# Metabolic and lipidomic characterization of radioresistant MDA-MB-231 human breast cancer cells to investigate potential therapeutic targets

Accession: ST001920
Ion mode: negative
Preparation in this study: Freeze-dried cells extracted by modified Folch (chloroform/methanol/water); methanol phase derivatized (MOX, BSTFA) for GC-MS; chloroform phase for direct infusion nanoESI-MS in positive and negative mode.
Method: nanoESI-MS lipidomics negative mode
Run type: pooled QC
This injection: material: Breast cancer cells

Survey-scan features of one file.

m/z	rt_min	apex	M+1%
836.6	1.78	4.5e3	73
600.2	1.78	4.1e3	-
1068.4	1.78	3.8e3	-
606.1	1.78	3.7e3	-
538.0	1.78	5.6e3	-
538.7	1.78	4.8e3	-
575.8	1.78	4.4e3	-
861.6	1.78	4.4e3	-
749.5	1.78	3.1e3	-
642.0	1.78	3.0e3	-
1061.3	1.78	2.9e3	-
889.5	1.78	2.8e3	-
758.3	1.78	5.6e3	-
614.0	1.78	5.3e3	-
719.6	1.78	4.0e3	-
598.5	1.78	3.4e3	-
842.5	1.78	3.3e3	-
512.1	1.78	3.2e3	-
808.3	1.78	6.4e3	-
887.8	1.78	5.7e3	-
577.5	1.78	4.5e3	-
757.7	1.78	4.2e3	-
1065.9	1.78	4.2e3	-
540.4	1.78	4.1e3	-
792.4	1.78	3.3e3	56
548.2	1.78	3.1e3	-
1089.2	1.78	2.8e3	-
608.4	1.78	7.5e3	-
592.1	1.78	6.1e3	-
617.3	1.78	4.0e3	-
722.6	1.78	3.9e3	-
1068.2	1.78	3.7e3	-
819.3	1.78	3.7e3	-
844.4	1.78	3.7e3	-
1040.8	1.78	3.4e3	-
747.1	1.78	3.4e3	-
830.6	1.78	3.1e3	-
812.5	1.78	3.0e3	-
507.1	1.78	2.9e3	-
579.9	1.79	4.7e3	-
834.7	1.79	3.6e3	-
820.5	1.79	3.2e3	49
1068.2	1.79	3.1e3	-
610.9	1.79	7.6e3	-
611.5	1.79	7.2e3	-
790.6	1.79	4.6e3	-
633.5	1.79	3.6e3	-
1030.6	1.79	3.0e3	-
813.1	1.79	2.8e3	-
804.5	1.79	3.3e3	-
568.2	1.79	7.2e3	37
818.4	1.79	6.9e3	76
560.3	1.79	5.8e3	-
759.3	1.79	5.2e3	-
750.6	1.79	4.9e3	-
748.8	1.79	4.7e3	-
1041.2	1.79	3.3e3	-
509.0	1.79	7.4e3	-
608.4	1.79	6.9e3	-
835.6	1.79	6.0e3	-
1038.4	1.79	3.7e3	-
693.5	1.79	2.8e3	-
789.3	1.80	6.8e3	-
567.0	1.80	5.0e3	-
776.6	1.80	3.7e3	-
1062.8	1.80	3.3e3	-
638.0	1.80	2.9e3	-
818.4	1.80	6.2e3	-
538.4	1.80	5.0e3	-
1041.6	1.80	4.3e3	-
833.6	1.80	3.9e3	-
889.6	1.80	3.4e3	-
567.5	1.80	3.3e3	-
1012.7	1.80	3.2e3	-
764.7	1.80	3.2e3	-
580.9	1.80	4.5e3	-
510.4	1.80	3.7e3	-
630.8	1.80	3.1e3	-
1011.6	1.80	3.0e3	-
612.1	1.80	7.1e3	-
617.0	1.80	4.4e3	-
1041.0	1.80	4.0e3	-
632.1	1.80	3.6e3	-
598.2	1.80	3.3e3	-
816.4	1.80	3.3e3	-
1062.4	1.80	3.1e3	-
619.1	1.80	3.0e3	-
568.3	1.81	7.2e3	-
790.3	1.81	5.2e3	-
805.6	1.81	4.2e3	-
618.1	1.81	3.3e3	-
630.9	1.81	3.2e3	-
611.2	1.81	7.5e3	-
886.7	1.81	5.7e3	-
595.4	1.81	5.5e3	-
590.3	1.81	4.5e3	-
616.6	1.81	4.4e3	-
864.6	1.81	4.0e3	57
774.6	1.81	3.8e3	-
1087.5	1.81	3.3e3	-
